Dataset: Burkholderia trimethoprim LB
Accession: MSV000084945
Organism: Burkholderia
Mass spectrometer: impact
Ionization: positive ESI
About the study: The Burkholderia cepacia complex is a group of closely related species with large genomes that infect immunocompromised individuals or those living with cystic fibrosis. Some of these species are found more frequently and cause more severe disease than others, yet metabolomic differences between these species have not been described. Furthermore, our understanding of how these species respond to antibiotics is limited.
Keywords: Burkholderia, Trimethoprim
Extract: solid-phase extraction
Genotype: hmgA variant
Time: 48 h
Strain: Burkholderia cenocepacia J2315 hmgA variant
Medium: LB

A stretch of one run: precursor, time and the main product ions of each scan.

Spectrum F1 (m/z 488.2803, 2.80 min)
strong (>30%): 70.067 136.080 229.163
medium (5-30%): 86.099 120.085 147.118 217.141 233.136 244.137 244.174 263.148 279.144
weak (<5%): 72.083 129.107 181.102 183.156 230.166 235.152

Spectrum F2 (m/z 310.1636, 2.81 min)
strong (>30%): 70.067 104.056 244.174
medium (5-30%): 84.083 105.058 120.084 129.106 130.090 147.118 217.141 226.162 245.140 245.157 245.176 286.175
weak (<5%): 71.070 106.052 300.181

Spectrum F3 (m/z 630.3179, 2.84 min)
strong (>30%): 147.081 244.138
medium (5-30%): 70.067 84.083 120.085 129.106 130.054 222.132 227.111 240.143 245.140 302.161 369.206 387.217
weak (<5%): 217.141 304.177 337.200 359.221

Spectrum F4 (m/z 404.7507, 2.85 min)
strong (>30%): 70.067 86.099 169.139 185.171 213.167 298.690 299.192
medium (5-30%): 72.083 110.074 115.090 116.074 129.108 136.067 175.124 197.136 226.127 323.182 400.244

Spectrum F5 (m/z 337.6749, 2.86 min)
strong (>30%): 70.067 72.083 143.123 171.118 244.138
medium (5-30%): 84.047 130.054 136.080 144.126 147.081 227.111 233.136 245.141 261.133
weak (<5%): 71.071 115.090 172.122 268.175

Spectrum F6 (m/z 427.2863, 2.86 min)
strong (>30%): 70.067 215.146
medium (5-30%): 72.083 86.099 216.150
weak (<5%): 71.070 110.075 185.172 213.167 217.126 229.163

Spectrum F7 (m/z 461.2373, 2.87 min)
strong (>30%): 70.067 229.162
medium (5-30%): 86.099 110.075 157.102 205.108 230.165
weak (<5%): 84.047 101.074 104.056 183.155 185.172 233.103 251.159 353.199

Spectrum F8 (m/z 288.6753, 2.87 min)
strong (>30%): 70.067 110.075 116.074
medium (5-30%): 84.083 86.099 111.077 178.141 223.163 251.160
weak (<5%): 71.070 83.062 93.048 95.064 117.077 120.085 138.071 224.168 252.162

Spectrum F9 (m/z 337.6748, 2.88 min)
strong (>30%): 70.067 72.083 143.123 171.119 244.138
medium (5-30%): 84.047 130.054 136.081 144.126 147.081 227.111 233.137 245.141 261.133
weak (<5%): 71.071 86.099 172.122 268.175

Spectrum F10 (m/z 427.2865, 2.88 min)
strong (>30%): 70.067 215.147
medium (5-30%): 72.083 86.099 185.171 216.150
weak (<5%): 110.075 213.167 217.126 229.163

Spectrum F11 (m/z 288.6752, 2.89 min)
strong (>30%): 110.075 116.074
medium (5-30%): 70.067 84.083 86.099 178.140 223.164 251.159
weak (<5%): 93.047 95.063 111.078 117.077 120.085 138.071 179.142 224.166 252.162 271.212

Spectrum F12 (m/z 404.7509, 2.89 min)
strong (>30%): 70.067 86.099 185.171 213.168 298.690 299.192
medium (5-30%): 72.083 115.090 116.075 136.066 169.139 175.125 197.135 198.132 226.127 323.185 383.218 400.245

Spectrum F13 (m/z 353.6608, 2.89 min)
strong (>30%): 70.067 84.047 86.099 104.056 106.053 110.074 120.084 251.130
medium (5-30%): 72.083 84.084 101.075 115.090 129.106 212.147 217.089 223.126 279.126 304.194

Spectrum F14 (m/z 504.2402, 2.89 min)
strong (>30%): 70.067 244.138
medium (5-30%): 72.083 84.083 86.099 104.056 110.075 120.084 129.107 130.054 136.080 147.081 217.144 227.111 229.164 233.137 245.140 502.288

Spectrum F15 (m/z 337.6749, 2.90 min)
strong (>30%): 70.067 72.083 143.123 171.119 244.138
medium (5-30%): 84.047 130.054 136.080 144.126 147.082 227.111 233.137 245.141 261.133
weak (<5%): 71.070 86.099 172.122 268.176

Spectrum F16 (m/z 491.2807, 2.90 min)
strong (>30%): 229.163
medium (5-30%): 70.067 136.080 230.166 235.153 263.149
weak (<5%): 72.083 137.084 279.144

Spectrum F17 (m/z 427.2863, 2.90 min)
strong (>30%): 215.147
medium (5-30%): 70.067 72.083 86.099 216.150
weak (<5%): 110.075 173.134 185.172 213.168 217.127 229.162

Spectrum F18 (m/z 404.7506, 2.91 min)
strong (>30%): 70.067 86.099 185.172 213.168 298.690 299.191
medium (5-30%): 72.083 116.075 169.139 175.125 186.175 197.136 198.131 226.128 286.162 299.693 383.219 400.245

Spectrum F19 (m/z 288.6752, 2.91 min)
strong (>30%): 70.067 110.075 116.075
medium (5-30%): 84.084 86.099 111.077 178.140 223.163 251.160
weak (<5%): 83.064 93.047 95.063 117.078 120.085 138.070 161.116 224.167 252.163

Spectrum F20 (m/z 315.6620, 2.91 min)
strong (>30%): 70.067 84.047 84.084 120.085 129.107 130.055 302.161
medium (5-30%): 86.099 102.058 110.075 127.091 147.082 155.123 175.096 188.078 201.130 222.131 240.143

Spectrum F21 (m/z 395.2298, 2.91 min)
strong (>30%): 70.067 72.083 86.099 110.075 156.082 185.171 213.168 289.169 381.203
medium (5-30%): 115.090 129.107 169.140 186.174 197.136 226.126 244.138 249.107 267.119

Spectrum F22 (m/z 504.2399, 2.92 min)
strong (>30%): 70.068 147.081 244.138
medium (5-30%): 84.083 86.099 110.075 120.085 129.107 130.054 136.080 217.144 227.111 229.164 233.137 245.141 502.291
weak (<5%): 261.133 263.149

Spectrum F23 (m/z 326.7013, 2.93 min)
strong (>30%): 70.067 72.083 86.099 185.171 244.138
medium (5-30%): 84.047 130.054 147.081 169.139 186.174 197.135 213.167 227.111 245.141 310.224
weak (<5%): 71.071 115.090 129.107

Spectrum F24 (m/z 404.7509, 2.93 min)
strong (>30%): 70.067 86.099 169.140 185.172 213.168 298.691
medium (5-30%): 72.083 115.091 116.074 175.125 186.174 197.136 198.132 226.127 286.162 299.192 383.218 400.246

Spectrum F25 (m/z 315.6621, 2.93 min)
strong (>30%): 70.067 84.047 84.084 86.100 120.085 129.107 130.054
medium (5-30%): 102.058 110.076 127.092 147.081 155.123 197.136 201.131 222.131 240.143 244.138 302.162

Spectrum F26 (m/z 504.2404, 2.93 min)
strong (>30%): 70.067 244.138
medium (5-30%): 84.084 86.100 120.085 129.106 130.055 136.080 147.082 217.144 229.164 233.137 245.141 502.286
weak (<5%): 84.046 101.075 110.075 227.111

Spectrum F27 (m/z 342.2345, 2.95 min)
strong (>30%): 70.067 229.163
medium (5-30%): 86.099 183.156 211.152 230.167
weak (<5%): 71.071 98.063 132.106 212.156

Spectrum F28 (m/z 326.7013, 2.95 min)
strong (>30%): 70.067 72.083 86.099 185.172 244.138
medium (5-30%): 71.071 84.047 130.054 147.082 169.140 186.175 197.135 213.168 227.112 245.142 310.225
weak (<5%): 115.091 214.170

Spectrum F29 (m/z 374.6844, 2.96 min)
strong (>30%): 70.067 147.118 167.087 185.098 233.104 244.175
medium (5-30%): 84.047 84.083 102.058 104.056 120.085 129.107 130.091 215.093 217.142 243.090 245.157 245.177

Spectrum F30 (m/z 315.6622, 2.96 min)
strong (>30%): 70.067 84.047 84.083 120.085 129.107 130.054
medium (5-30%): 86.099 101.075 102.058 110.076 112.116 127.091 147.082 159.098 201.131 222.132 240.145 302.161

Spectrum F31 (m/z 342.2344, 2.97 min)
strong (>30%): 70.067 229.163
medium (5-30%): 86.099 183.156 211.152 230.167
weak (<5%): 71.071 98.063 212.155

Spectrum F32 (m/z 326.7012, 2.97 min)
strong (>30%): 70.067 72.083 86.099 185.172 244.139
medium (5-30%): 84.047 130.054 147.082 169.140 186.175 197.136 213.168 227.112 245.142 310.225
weak (<5%): 71.070 115.091 214.172

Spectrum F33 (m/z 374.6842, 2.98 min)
strong (>30%): 70.067 147.118 167.087 185.099 233.104 244.175
medium (5-30%): 84.047 84.084 102.059 104.056 120.085 129.107 130.091 215.093 217.142 243.090 245.158 245.177

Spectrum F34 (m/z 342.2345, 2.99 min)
strong (>30%): 70.067 229.163
medium (5-30%): 86.099 183.156 211.152 230.167
weak (<5%): 71.071 98.063

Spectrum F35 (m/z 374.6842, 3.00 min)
strong (>30%): 70.067 147.118 167.088 185.099 233.104 244.175
medium (5-30%): 84.047 84.084 102.058 104.056 120.085 129.107 130.091 215.093 217.142 243.090 245.158 245.177

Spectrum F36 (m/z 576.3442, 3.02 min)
strong (>30%): 70.067 110.075 178.141 183.156 211.152 223.164 251.160
medium (5-30%): 86.099 116.075 120.085 138.071 184.160 206.137 224.167 229.164 252.163 326.221 461.306

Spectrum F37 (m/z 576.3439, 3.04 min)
strong (>30%): 70.067 110.075 178.141 183.156 211.152 223.164 251.161
medium (5-30%): 86.099 116.075 120.085 138.072 184.160 206.138 224.168 229.164 252.164 326.220 461.306

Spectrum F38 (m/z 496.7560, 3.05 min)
strong (>30%): 70.068 110.075 183.157
medium (5-30%): 72.083 84.083 86.099 129.107 169.139 175.114 178.140 186.131 211.152 223.163 224.122 244.140 252.119 267.176 323.194

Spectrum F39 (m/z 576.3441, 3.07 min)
strong (>30%): 70.067 110.075 178.141 183.156 211.152 223.164 251.161
medium (5-30%): 86.100 116.075 120.085 136.081 138.071 184.160 224.167 229.164 252.164 326.221 461.307

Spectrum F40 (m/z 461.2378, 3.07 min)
strong (>30%): 229.164
medium (5-30%): 70.067 101.075 110.075 157.103 205.109 230.167
weak (<5%): 86.099 104.056 183.156 223.163 233.105 251.161

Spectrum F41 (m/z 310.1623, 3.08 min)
strong (>30%): 70.068 104.057 120.086 244.176
medium (5-30%): 84.048 84.084 86.100 110.074 116.075 129.107 130.054 130.091 147.084 147.118 217.142 223.127 251.133 279.128

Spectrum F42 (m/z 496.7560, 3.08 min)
strong (>30%): 70.068 110.075 183.156 211.153
medium (5-30%): 71.071 72.083 84.084 86.099 118.091 129.107 178.141 184.160 186.131 195.094 223.163 252.119 267.121 323.198

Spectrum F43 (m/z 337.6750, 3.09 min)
strong (>30%): 70.067 72.083 143.123 171.119 244.139
medium (5-30%): 84.048 130.055 136.081 144.126 147.082 227.112 233.138 245.142 261.134
weak (<5%): 71.071 115.091 172.122 268.176

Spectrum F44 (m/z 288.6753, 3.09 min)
strong (>30%): 70.067 110.075 116.075
medium (5-30%): 84.084 86.100 111.078 178.141 223.164 251.161
weak (<5%): 83.063 93.048 95.064 117.078 138.072 161.115 179.144 224.168 252.163

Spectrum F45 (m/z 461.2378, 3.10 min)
strong (>30%): 229.164
medium (5-30%): 70.067 110.075 157.103 205.109 230.167
weak (<5%): 86.100 101.075 104.057 233.105 251.161

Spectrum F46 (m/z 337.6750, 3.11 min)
strong (>30%): 70.067 72.083 143.123 171.119 244.139
medium (5-30%): 84.047 130.055 136.081 144.127 147.082 227.112 233.139 245.142 261.134
weak (<5%): 71.071 115.091 172.123 268.176

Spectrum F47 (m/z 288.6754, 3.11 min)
strong (>30%): 110.075 116.075 251.161
medium (5-30%): 70.067 84.084 86.099 111.078 178.141 223.165 252.164
weak (<5%): 83.063 93.048 95.064 117.078 138.072 161.115 179.144 224.168

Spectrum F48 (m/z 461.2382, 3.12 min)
strong (>30%): 229.164
medium (5-30%): 70.067 110.075 157.103 205.109 230.168
weak (<5%): 84.048 86.100 101.075 104.057 113.076 183.157 223.164 233.105 251.160

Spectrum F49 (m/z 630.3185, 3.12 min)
strong (>30%): 147.082 244.139
medium (5-30%): 70.067 84.083 120.086 129.107 155.088 217.132 222.132 227.112 240.145 245.141 369.208 415.237
weak (<5%): 127.091 130.055 183.156 387.221

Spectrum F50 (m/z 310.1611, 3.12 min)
strong (>30%): 70.067 104.057 120.085 244.176
medium (5-30%): 84.047 84.084 86.099 129.107 130.055 132.086 147.082 147.118 206.108 217.142 223.126 245.141 251.133 279.127

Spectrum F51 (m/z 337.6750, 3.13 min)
strong (>30%): 70.068 72.083 143.123 171.120 244.139
medium (5-30%): 84.048 130.055 136.081 144.127 147.082 227.112 233.138 245.142 261.134
weak (<5%): 101.075 115.091 172.123 268.177

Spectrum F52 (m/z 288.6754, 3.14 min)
strong (>30%): 110.075 116.075 251.161
medium (5-30%): 70.067 86.100 111.078 178.141 223.164
weak (<5%): 83.064 84.084 93.048 95.064 117.078 138.072 161.115 206.138 224.167 252.164

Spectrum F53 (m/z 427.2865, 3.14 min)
strong (>30%): 215.148
medium (5-30%): 70.068 72.083 86.100 185.173 216.151
weak (<5%): 110.076 213.168 229.164

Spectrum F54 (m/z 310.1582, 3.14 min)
strong (>30%): 70.068 104.057 120.085 244.176
medium (5-30%): 84.048 84.084 86.099 110.075 129.107 130.055 130.091 132.086 147.119 206.108 223.126 245.139 251.133 279.128

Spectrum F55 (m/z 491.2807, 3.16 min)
strong (>30%): 70.068 136.081 229.164
medium (5-30%): 230.168 235.154 263.151 279.146
weak (<5%): 72.083 137.085 183.157

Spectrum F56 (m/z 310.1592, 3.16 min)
strong (>30%): 70.067 104.057 120.085 244.176
medium (5-30%): 84.047 84.084 86.100 110.075 129.107 130.056 130.092 147.082 147.119 206.110 223.127 245.142 251.132 279.129

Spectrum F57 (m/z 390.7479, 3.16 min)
strong (>30%): 70.067 84.084 244.139
medium (5-30%): 72.083 84.048 86.100 110.076 120.085 129.108 130.055 147.082 169.140 181.142 183.157 211.152 227.114 245.143 341.269

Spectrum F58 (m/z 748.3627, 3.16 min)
strong (>30%): 217.143 244.176
medium (5-30%): 70.068 84.084 129.107 147.119 185.099 218.146 226.165 233.105 245.139 245.179 261.101 358.160 391.251 488.310 746.386
weak (<5%): 167.089

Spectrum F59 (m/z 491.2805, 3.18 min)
strong (>30%): 229.164
medium (5-30%): 70.068 136.081 230.167 263.150 279.146
weak (<5%): 72.083 137.084 235.154 489.292

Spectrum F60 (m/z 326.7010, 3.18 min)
strong (>30%): 70.068 72.083 86.100 185.172 244.139
medium (5-30%): 84.047 130.055 147.082 169.140 186.176 197.137 213.169 227.112 245.143 310.226
weak (<5%): 71.071 115.091 211.153
